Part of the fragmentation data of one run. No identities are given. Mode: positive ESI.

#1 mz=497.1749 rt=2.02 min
BEGIN PEAKS
86.0713/11
110.0450/3
116.0365/2
118.0561/2
120.0496/7
127.0558/20
129.0696/3
133.0285/6
136.0441/3
152.0446/4
155.0450/11
171.0698/2
187.0750/3
213.0394/4
217.0366/3
217.0751/6
230.0659/100
231.0712/12
237.0801/2
240.1213/6
259.0635/5
263.0876/5
268.1130/6
285.0751/2
288.1021/2
288.1343/8
289.1313/3
343.1246/2
366.1518/2
378.4541/2
415.1290/2
446.0959/2
494.1500/3
495.1191/3
495.1764/2
497.1712/10
END PEAKS

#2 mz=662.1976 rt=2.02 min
BEGIN PEAKS
84.0205/12
110.0431/7
120.0524/5
129.0378/5
129.0673/6
130.0179/7
133.0286/14
141.0351/30
147.0450/10
148.0463/5
171.0753/7
205.0648/8
221.0572/34
227.0600/6
230.0690/7
233.0572/7
244.0782/44
245.0776/6
249.0492/39
250.0569/9
258.0582/8
260.0653/9
261.0627/7
278.0710/56
288.1336/20
306.0605/71
307.0599/13
373.1247/14
391.0661/6
391.1269/15
392.0717/6
400.1053/5
419.1222/39
420.1238/10
660.1912/31
662.1947/100
END PEAKS

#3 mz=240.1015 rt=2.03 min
BEGIN PEAKS
83.0372/12
84.0159/12
86.0709/79
95.0368/8
107.0187/9
110.0273/31
110.0426/100
111.0379/12
113.0769/7
116.0368/10
117.0424/7
120.0490/7
128.0583/8
134.0563/10
151.9997/6
156.0378/15
156.9452/6
163.0906/19
165.0405/6
166.0234/43
167.0252/7
169.0985/6
178.0910/16
195.0661/7
197.0770/10
207.1244/7
214.9614/8
217.1010/13
223.1157/19
224.1214/8
225.0767/13
229.1110/6
231.0487/11
234.0730/30
235.0697/20
240.1016/17
END PEAKS

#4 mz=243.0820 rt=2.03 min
BEGIN PEAKS
84.0193/35
84.0574/12
85.0567/6
86.0707/100
103.0297/7
108.9894/7
110.0300/6
113.0450/8
114.0593/7
115.0574/6
119.0207/8
120.0547/24
124.0821/5
129.0319/13
130.0197/9
132.0700/7
148.9804/6
154.0405/6
159.0567/8
160.0731/7
167.0839/6
181.0553/11
195.0642/8
197.0854/69
198.0847/17
199.1417/7
201.0852/6
213.0295/7
214.7536/7
225.0738/25
225.0975/18
226.0545/7
226.0821/11
228.1265/9
229.1099/8
243.0810/22
END PEAKS

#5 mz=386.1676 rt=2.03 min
BEGIN PEAKS
84.0194/24
86.0707/19
101.0434/25
110.0425/89
155.0565/38
169.0943/12
181.0567/5
183.1084/22
189.0794/6
197.0851/18
199.0644/11
207.0793/14
211.0981/13
213.0796/5
217.0704/44
218.0779/6
235.0681/16
237.0750/13
249.0462/12
259.0808/17
266.0689/36
267.0710/7
270.7607/10
271.0927/6
286.1166/56
287.1202/9
296.0988/22
301.0933/7
310.1486/5
314.1053/14
315.0875/45
349.1082/7
363.1031/100
364.1048/9
378.4552/9
386.1680/7
END PEAKS

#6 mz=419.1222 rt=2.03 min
BEGIN PEAKS
84.0544/9
86.0740/19
106.0216/13
110.0437/10
119.0161/11
120.0487/8
123.0647/9
128.0744/7
129.0730/6
130.0157/6
136.0163/11
136.0416/100
137.0478/8
159.0455/6
166.0127/6
170.0187/6
178.0475/6
186.0813/6
209.0589/6
220.0262/7
226.0780/6
227.0660/21
228.0627/8
229.0732/7
257.0797/8
258.1128/6
269.0522/20
271.1053/14
287.1264/9
303.1030/8
341.1016/9
342.0462/6
342.0819/7
353.1181/8
359.0886/10
402.1305/6
END PEAKS

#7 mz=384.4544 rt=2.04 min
BEGIN PEAKS
84.0183/26
86.0702/17
101.0424/28
102.0261/8
110.0412/86
155.0546/30
169.0927/7
183.1067/22
197.0825/17
199.0623/13
207.0779/8
211.0961/11
213.0741/6
217.0693/49
221.0552/5
235.0656/14
237.0742/10
249.0430/14
252.1125/5
259.0778/30
266.0658/42
267.0674/7
270.7571/11
286.1140/42
287.1146/6
296.0956/27
300.0787/7
301.0897/8
310.1469/5
314.1019/18
315.0854/51
349.1062/6
363.0996/100
364.1016/9
378.4528/16
378.7860/9
END PEAKS

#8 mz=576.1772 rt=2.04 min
BEGIN PEAKS
84.0192/7
86.0706/4
101.0412/8
110.0409/36
120.0490/10
155.0546/26
166.0215/6
176.0403/4
191.0361/5
207.0756/8
208.0629/4
213.0752/9
216.0733/5
217.0690/41
226.0681/4
229.1047/6
235.0650/28
236.0661/4
245.0727/11
249.0427/12
259.0777/6
266.0652/31
267.0704/6
288.1270/10
314.1024/100
315.1056/22
331.0886/11
345.0934/6
350.0625/4
363.0978/15
420.1332/14
428.1230/13
468.1445/15
500.1252/6
573.1880/8
576.1751/55
END PEAKS

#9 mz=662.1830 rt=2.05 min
BEGIN PEAKS
84.0190/6
86.0720/6
110.0418/6
120.0544/6
129.0679/10
130.0160/15
141.0200/9
147.0375/11
160.0458/7
166.0182/7
176.0393/13
203.0641/7
221.0555/24
227.0536/7
231.0607/6
241.0306/9
244.0415/17
244.0718/52
249.0420/28
278.0634/68
279.0690/10
288.1288/24
306.0557/54
307.0574/13
373.1158/7
391.1479/7
419.1085/23
420.1069/8
420.1326/9
450.1489/7
516.1232/7
522.6615/8
626.7890/7
660.1741/40
660.2612/6
662.1821/100
END PEAKS

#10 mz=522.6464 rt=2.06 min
BEGIN PEAKS
84.0179/16
84.0535/31
86.0695/68
87.0729/8
101.0414/6
102.0265/7
115.0584/7
120.0473/7
129.0681/26
130.0163/6
131.0829/19
136.0398/6
138.0927/8
148.0212/35
157.0576/16
185.0476/20
213.0735/7
217.0310/7
222.0689/12
235.0362/19
239.0950/8
240.0795/20
242.0900/19
244.0726/6
263.0823/11
332.0687/100
333.0690/13
343.1260/7
356.1065/15
357.1171/10
392.1370/8
435.1537/6
472.1342/18
473.1391/13
514.1424/9
522.6430/19
END PEAKS

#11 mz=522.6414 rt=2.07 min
BEGIN PEAKS
84.0163/12
84.0525/30
86.0681/91
102.0232/11
116.0365/8
120.0470/6
129.0666/45
130.0131/8
130.0693/6
131.0800/15
148.0209/45
157.0565/11
185.0458/11
214.1035/6
225.0709/6
235.0336/24
240.0748/9
242.0901/20
245.0172/9
263.0750/5
314.0600/15
332.0666/100
333.0706/21
356.1051/12
357.1113/6
369.0943/6
373.0819/6
392.1311/7
427.1224/5
435.1342/5
440.1330/6
449.1335/10
466.1129/6
472.1293/21
514.1323/5
522.6413/25
END PEAKS

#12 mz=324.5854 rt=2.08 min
BEGIN PEAKS
84.0169/11
84.0525/29
86.0682/41
110.0390/16
115.0554/10
116.0367/40
120.0452/20
127.0525/17
129.0665/30
130.0303/50
131.0333/9
138.0166/44
139.0499/13
142.0273/9
144.0427/9
146.0213/15
147.0756/13
155.0418/14
159.0499/54
170.0151/14
183.1025/28
185.1154/25
188.0206/19
205.0444/24
211.0899/36
212.0898/28
213.1055/12
219.0271/12
229.0975/13
244.1051/12
257.0825/22
270.0952/11
276.0725/20
293.0940/56
302.0793/100
303.0783/21
END PEAKS

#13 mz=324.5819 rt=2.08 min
BEGIN PEAKS
84.0162/22
84.0527/62
86.0672/71
110.0378/28
115.0214/13
116.0354/35
117.0204/16
120.0462/22
127.0503/14
129.0653/24
130.0283/98
136.0356/17
138.0163/60
139.0467/16
146.0197/22
155.0354/47
159.0475/37
170.0159/31
183.1036/71
184.0598/24
185.1133/21
188.0222/58
202.0013/15
205.0441/23
211.0901/64
212.0863/27
213.1058/15
240.0715/23
244.1033/21
249.0636/14
257.0778/26
271.0728/31
276.0632/28
293.0908/53
302.0751/100
303.0788/14
END PEAKS

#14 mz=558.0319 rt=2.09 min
BEGIN PEAKS
120.0457/100
121.0481/9
121.9923/19
129.0652/10
150.0242/8
156.0344/8
171.0299/8
194.9741/10
203.0659/9
214.0272/7
221.0714/24
222.0292/12
222.0735/9
231.0559/7
240.0370/16
258.0469/16
269.0259/15
272.0018/15
290.0047/20
341.0113/12
347.9803/10
370.0516/8
392.9946/23
410.9996/29
412.0016/9
438.9929/8
457.0641/7
477.0027/8
495.0236/8
512.0321/8
522.0228/14
530.0417/34
531.0488/9
540.0236/44
541.0270/25
558.0322/77
END PEAKS

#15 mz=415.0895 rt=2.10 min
BEGIN PEAKS
76.0111/7
86.0665/4
91.0231/5
112.0524/1
119.0125/5
120.0170/1
120.0421/1
129.0641/2
136.0357/100
137.0388/10
157.0542/3
167.0375/1
185.0437/3
197.0755/1
209.0486/2
215.0679/1
222.0153/1
227.0527/21
228.0570/3
233.0661/2
239.0385/15
239.0729/2
240.0424/1
244.0757/9
273.0705/5
282.0773/6
287.0669/4
296.0745/4
346.0749/1
355.0842/4
364.0918/1
379.1105/6
390.0767/1
407.1005/15
408.0981/3
415.0951/1
END PEAKS

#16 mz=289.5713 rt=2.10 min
BEGIN PEAKS
84.0136/17
84.0504/8
86.0656/52
87.0629/8
88.0085/5
101.0383/6
103.0231/6
104.0195/8
106.0156/15
110.0359/10
115.0511/10
116.0363/6
120.0139/12
120.0437/54
121.0468/12
123.0386/6
129.0641/16
130.0261/100
131.0278/19
132.0377/7
136.0333/7
142.0281/6
148.0015/7
151.0136/7
156.0302/6
157.0492/6
170.0122/7
175.0605/12
183.0996/9
185.0390/6
195.0607/9
197.0387/7
217.0653/8
229.0955/22
245.0616/24
288.0597/13
END PEAKS

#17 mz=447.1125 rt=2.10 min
BEGIN PEAKS
84.0125/4
84.0514/9
86.0663/46
102.0213/3
104.0189/35
105.0207/3
110.0360/9
120.0419/6
129.0625/8
130.0162/3
136.0352/5
147.0323/3
153.0601/3
159.0465/5
181.0477/9
183.0986/36
184.1001/7
197.0818/3
201.0501/23
203.0496/3
211.0860/18
219.0755/15
229.0388/31
230.0435/4
239.0441/4
247.0482/3
266.0532/4
298.0972/4
316.0621/3
316.1061/84
317.1096/6
324.0876/4
342.0952/55
343.1028/4
429.1084/4
447.1138/100
END PEAKS

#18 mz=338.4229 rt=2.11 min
BEGIN PEAKS
83.0299/3
84.0503/24
102.0210/3
104.0182/8
110.0357/58
111.0382/3
115.0501/5
116.0333/4
120.0433/12
129.0620/19
130.0463/11
147.0693/22
155.0452/4
184.0558/9
198.0500/5
217.0724/13
226.0659/25
226.0919/9
240.0601/21
244.0990/100
245.0645/9
245.1011/13
247.0664/4
248.0832/4
250.0611/5
266.0902/10
274.0788/11
298.0747/11
312.0689/12
313.1028/5
320.0801/5
END PEAKS

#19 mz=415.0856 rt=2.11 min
BEGIN PEAKS
76.0113/5
84.0116/2
84.0499/3
86.0662/3
91.0227/6
107.0139/2
110.0355/5
112.0514/2
115.0509/2
119.0111/7
136.0345/100
137.0371/8
138.0234/2
157.0531/3
167.0355/2
185.0442/3
197.0502/2
209.0452/5
222.0163/2
227.0509/26
228.0535/2
239.0370/15
240.0404/2
244.0738/11
273.0706/7
282.0753/5
287.0665/3
296.0723/4
314.1206/2
338.7546/5
339.0898/3
355.0814/2
379.1072/3
380.1099/2
407.0955/10
408.0956/2
END PEAKS

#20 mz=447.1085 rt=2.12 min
BEGIN PEAKS
84.0157/4
84.0512/8
86.0656/50
101.0367/4
102.0196/3
104.0188/26
110.0350/18
116.0342/10
120.0427/5
129.0622/8
147.0325/4
155.0403/3
181.0488/8
183.0975/21
197.0818/3
201.0500/22
211.0847/22
219.0727/13
229.0367/34
230.0431/8
231.0295/4
244.0672/4
244.0990/6
245.0647/3
249.0316/3
314.1020/4
316.1024/60
317.1053/9
324.0829/4
342.0916/49
343.0953/3
378.4332/8
420.1135/6
429.1005/4
430.0836/3
447.1087/100
END PEAKS

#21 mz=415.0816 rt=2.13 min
BEGIN PEAKS
84.0133/3
84.0498/12
91.0216/7
110.0346/32
111.0368/4
115.0490/3
119.0092/5
120.0413/7
125.0306/5
129.0613/11
130.0451/5
136.0328/55
137.0352/5
147.0683/7
155.0458/4
181.0438/18
182.0522/3
184.0553/4
217.0696/4
227.0499/15
229.0343/6
239.0377/7
240.0617/6
244.0970/20
245.0763/4
249.0282/3
266.0864/4
312.0632/5
338.4193/100
338.7540/63
339.0880/28
339.4193/8
372.0884/3
377.0852/5
386.0787/3
407.0948/6
END PEAKS

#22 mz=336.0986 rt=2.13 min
BEGIN PEAKS
83.0295/6
84.0131/6
84.0496/42
86.0646/12
93.0119/5
104.0178/10
110.0343/100
111.0369/6
115.0490/5
120.0417/31
129.0609/26
130.0451/14
139.0789/5
147.0674/25
155.0459/5
175.0514/4
184.0549/9
198.0481/6
217.0705/15
223.0442/11
226.0632/24
226.0883/9
231.0564/5
233.0987/9
240.0593/18
244.0967/97
245.0612/11
245.0980/10
248.0805/6
249.0645/5
250.0596/7
266.0862/12
274.0761/11
298.0710/12
312.0653/16
320.0766/5
END PEAKS

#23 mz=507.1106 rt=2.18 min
BEGIN PEAKS
83.0270/2
84.0473/10
110.0311/41
111.0324/2
120.0389/4
129.0573/14
130.0407/3
147.0632/4
155.0400/2
167.0258/2
181.0381/9
181.0742/3
186.0680/2
215.0706/3
226.0836/4
229.0291/4
231.0467/2
240.0554/2
244.0889/28
245.0904/3
248.0732/4
259.0276/2
266.0782/9
267.0807/2
277.0295/2
312.0571/2
338.4088/2
377.0782/4
395.0838/3
420.0881/3
434.0802/4
488.1369/2
489.1435/2
498.1086/2
505.1257/3
507.1102/100
END PEAKS

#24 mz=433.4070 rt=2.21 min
BEGIN PEAKS
84.0092/23
84.0466/10
86.0607/40
101.0309/21
110.0289/49
115.0425/6
120.0342/11
129.0545/17
136.0287/7
148.0346/6
156.0249/6
157.0791/9
165.0196/6
176.0204/10
183.0858/18
193.0429/6
199.0414/8
217.0459/46
221.0280/26
235.0394/11
263.0506/7
266.0359/7
285.0080/15
296.0619/13
300.0447/8
310.0411/12
314.0651/18
319.7222/6
320.0636/8
349.0460/8
356.0517/8
374.0472/10
388.0435/100
389.0428/8
413.0238/15
427.4077/10
END PEAKS

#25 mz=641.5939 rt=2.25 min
BEGIN PEAKS
84.0068/5
101.0277/5
110.0257/16
148.0294/5
155.0327/7
165.9980/14
181.0289/4
196.0173/7
207.0477/6
217.0381/41
218.0394/5
221.0231/5
235.0330/18
241.0226/8
251.9880/10
266.0279/12
269.0096/39
270.0124/7
276.0100/4
294.0139/6
302.0366/5
314.0583/100
315.0600/15
363.0470/11
380.0334/6
391.0347/6
397.0241/25
398.0268/6
485.0683/17
485.5706/9
524.1217/4
533.5775/15
534.0773/9
573.1108/4
631.0527/4
641.5931/69
END PEAKS

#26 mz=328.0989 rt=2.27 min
BEGIN PEAKS
86.0568/3
116.0210/1
132.0475/1
136.0189/3
169.0665/8
183.0773/1
185.0912/1
197.0515/14
198.0540/2
229.0663/100
230.0693/12
231.0742/1
328.0990/24
END PEAKS

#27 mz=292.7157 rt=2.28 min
BEGIN PEAKS
84.0039/4
84.0414/97
86.0557/11
101.0604/9
103.0085/7
104.0069/14
110.0226/14
112.0269/4
116.0214/8
120.0299/100
121.0334/12
129.0483/81
130.0324/15
136.0172/6
139.0307/5
147.0520/26
156.0126/4
167.0159/14
168.0353/4
175.0499/6
181.0266/12
181.0614/11
185.0212/4
193.0609/4
205.0143/5
217.0477/11
222.0409/5
226.0664/10
240.0412/30
241.0232/4
241.0398/5
244.0715/68
245.0325/5
245.0734/10
258.0445/9
284.0500/4
END PEAKS

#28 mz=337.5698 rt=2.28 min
BEGIN PEAKS
84.0045/3
84.0412/43
85.0421/3
86.0556/14
91.0124/3
101.0634/4
104.0077/3
110.0240/12
116.0208/100
117.0237/6
118.9984/5
120.0285/13
129.0482/30
130.0505/3
136.0195/43
137.0236/3
147.0520/4
155.0553/7
156.0116/4
159.0288/3
172.0791/3
181.0611/12
182.0588/4
183.0405/4
183.0753/6
217.0510/4
226.0410/4
233.0378/4
244.0729/10
261.0215/5
266.0652/5
271.1123/3
281.0913/6
282.0735/5
299.0945/28
300.0932/6
END PEAKS

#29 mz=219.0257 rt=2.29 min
BEGIN PEAKS
91.0113/4
103.0069/5
112.9828/4
117.0038/1
118.0117/1
120.0281/100
121.0314/7
122.0313/1
128.0022/9
129.0119/2
130.0134/1
130.9956/4
146.0352/21
147.0375/2
148.0142/2
174.0205/7
191.0407/13
192.0391/2
199.9611/1
202.0056/2
219.0259/61
END PEAKS

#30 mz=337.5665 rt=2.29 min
BEGIN PEAKS
84.0027/7
84.0407/50
85.0415/5
86.0540/22
91.0111/6
101.0612/5
104.0057/6
110.0221/25
116.0193/100
117.0221/8
120.0279/18
129.0468/42
130.0303/8
130.0457/4
136.0189/44
143.0579/8
147.0504/5
155.0559/5
159.0248/5
167.0127/6
181.0592/14
183.0737/10
197.0504/7
217.0474/4
226.0374/4
233.0353/9
240.0348/4
244.0319/6
244.0687/16
245.0319/6
247.0468/5
261.0242/5
266.0609/6
281.0896/6
282.0726/4
299.0915/35
END PEAKS

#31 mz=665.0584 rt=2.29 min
BEGIN PEAKS
84.0031/1
86.0556/12
110.0227/3
116.0203/2
120.0285/1
129.0470/2
136.0178/17
137.0214/2
183.0387/3
186.9941/1
201.0428/15
202.0448/1
203.0215/100
204.0242/8
207.0292/4
229.0279/41
230.0309/4
235.0228/3
300.0390/31
301.0422/4
314.0525/2
326.0465/2
350.0010/2
366.0237/6
417.0522/2
435.0550/22
436.0575/5
437.0316/2
463.0397/26
464.0404/6
500.0710/1
560.0527/4
662.0916/2
662.5665/9
663.0688/6
665.0577/16
END PEAKS

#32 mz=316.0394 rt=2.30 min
BEGIN PEAKS
84.0029/2
84.0396/2
86.0544/4
98.0140/1
104.0053/18
112.0357/12
115.0341/2
120.0274/2
125.0520/1
129.0467/3
129.9932/1
136.0159/2
140.0206/2
141.0425/5
153.0025/2
157.0415/4
164.0236/1
183.0478/11
183.0721/5
185.0153/3
188.0165/22
194.9959/5
200.0685/15
202.0091/5
209.0167/2
213.0000/8
227.0218/8
229.0614/38
230.0647/6
255.0062/6
272.0262/100
273.0297/12
274.0298/2
292.0469/5
293.0479/1
298.0333/2
END PEAKS

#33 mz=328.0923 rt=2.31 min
BEGIN PEAKS
84.0035/4
84.0402/6
84.9883/2
86.0542/23
98.0130/2
102.0071/4
104.0031/5
110.0212/6
116.0188/3
120.0273/7
125.0165/2
127.0333/2
129.0459/6
130.0089/6
136.0178/3
139.0616/6
147.0515/2
155.0500/2
167.0482/2
169.0616/14
175.0463/2
183.0735/7
185.0882/2
195.0329/11
197.0473/16
203.0008/2
211.0583/7
212.0597/2
215.0511/48
216.0538/5
229.0617/100
230.0621/8
231.0678/2
233.0334/2
244.0673/3
328.0913/30
END PEAKS

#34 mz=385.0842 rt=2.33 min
BEGIN PEAKS
86.0529/9
127.0283/15
143.0537/2
155.0128/13
169.0594/5
171.0380/4
215.0474/100
215.2409/1
216.0494/14
217.0507/1
226.0585/1
254.0424/2
255.0262/1
268.0527/5
272.0458/53
273.0489/7
286.0558/2
339.0974/5
340.0910/1
367.0814/2
385.0844/18
END PEAKS

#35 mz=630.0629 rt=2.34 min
BEGIN PEAKS
84.0022/1
84.0379/4
115.0315/1
120.0250/8
129.0430/20
129.9907/6
130.0458/1
139.0244/2
147.0108/19
148.0128/1
186.0486/2
215.0454/1
217.0317/2
222.0287/4
226.0219/1
227.0065/5
240.0323/7
241.0326/2
244.0260/57
245.0270/7
258.0514/2
304.0370/3
309.0626/3
337.0454/1
359.0587/2
369.0383/6
370.0434/1
387.0427/4
391.0358/6
392.0380/1
456.0732/1
484.0570/2
613.0444/1
627.1097/3
628.1145/1
630.0633/100
END PEAKS

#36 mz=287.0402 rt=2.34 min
BEGIN PEAKS
84.0382/8
86.0527/12
98.0109/2
99.0465/2
110.0175/6
112.0343/18
115.0314/2
116.0163/100
117.0175/5
120.0257/20
121.0297/2
124.0286/2
127.0285/12
129.0433/8
129.9912/2
130.0262/2
140.0163/3
142.0336/39
143.0343/2
143.0548/3
152.0126/2
155.0124/7
156.0240/6
157.0366/5
169.0345/10
172.0317/2
186.0539/24
197.0172/8
198.0220/2
214.0384/63
215.0405/8
217.0375/2
251.0362/2
253.0253/3
260.0814/2
263.0298/2
END PEAKS

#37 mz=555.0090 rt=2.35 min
BEGIN PEAKS
118.9926/1
120.0238/14
121.0261/1
136.0126/15
137.0156/1
245.0070/100
246.0095/10
283.0227/9
284.0256/2
311.0058/4
408.0041/2
555.0065/1
END PEAKS

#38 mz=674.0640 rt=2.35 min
BEGIN PEAKS
84.0007/2
84.0362/1
86.0521/2
101.0208/1
115.0300/2
120.0236/1
129.9892/5
136.0126/6
143.0526/6
147.0090/20
148.0114/1
171.0360/4
217.0246/1
226.0181/1
227.0034/6
233.0271/17
234.0291/2
244.0233/100
245.0192/11
261.0109/9
262.0139/1
268.0511/4
314.0386/1
385.0815/1
403.0617/3
407.0190/2
431.0464/4
432.0495/1
504.0313/61
505.0302/19
506.0319/3
528.0519/2
671.1046/2
672.0585/2
672.1057/1
674.0645/20
END PEAKS

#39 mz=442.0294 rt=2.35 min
BEGIN PEAKS
84.0005/52
84.0367/20
86.0521/39
101.0212/12
102.0044/25
110.0178/94
111.0205/7
116.0147/100
117.0185/7
120.0242/11
129.0410/31
140.0055/15
155.0169/7
156.0054/8
176.0387/7
180.9801/12
185.0110/14
198.9827/9
203.0131/56
215.0446/6
216.9871/20
226.0225/8
226.9656/9
230.0372/7
230.9962/18
235.0169/13
244.9702/23
253.0191/9
266.0470/7
298.0276/9
312.0186/14
320.0275/8
357.0242/7
372.0316/12
373.9614/7
405.0247/7
END PEAKS

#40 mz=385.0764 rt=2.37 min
BEGIN PEAKS
84.0002/2
84.0366/6
86.0509/14
102.0023/2
104.0016/2
110.0170/4
116.0128/2
120.0226/4
127.0254/18
128.0453/5
129.0402/4
136.0149/1
143.0508/3
155.0088/15
156.0088/2
167.0045/1
169.0562/6
171.0354/4
183.0645/1
215.0424/100
216.0436/10
217.0429/2
226.0541/2
229.0526/1
241.0859/2
244.0229/1
244.0575/4
254.0378/3
255.0198/1
268.0480/6
272.0401/36
273.0437/5
286.0473/2
339.0887/3
367.0733/2
385.0773/12
END PEAKS

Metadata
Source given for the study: Homo sapiens
Acquired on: maXis
Medium: tryptic soy broth
Material: culture supernatant
Setting: aerobic
Extract: SPE, 100% methanol elution
Method: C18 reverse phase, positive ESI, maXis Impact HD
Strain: Streptococcus vestibularis F0396
Dataset: HMP cultures full set
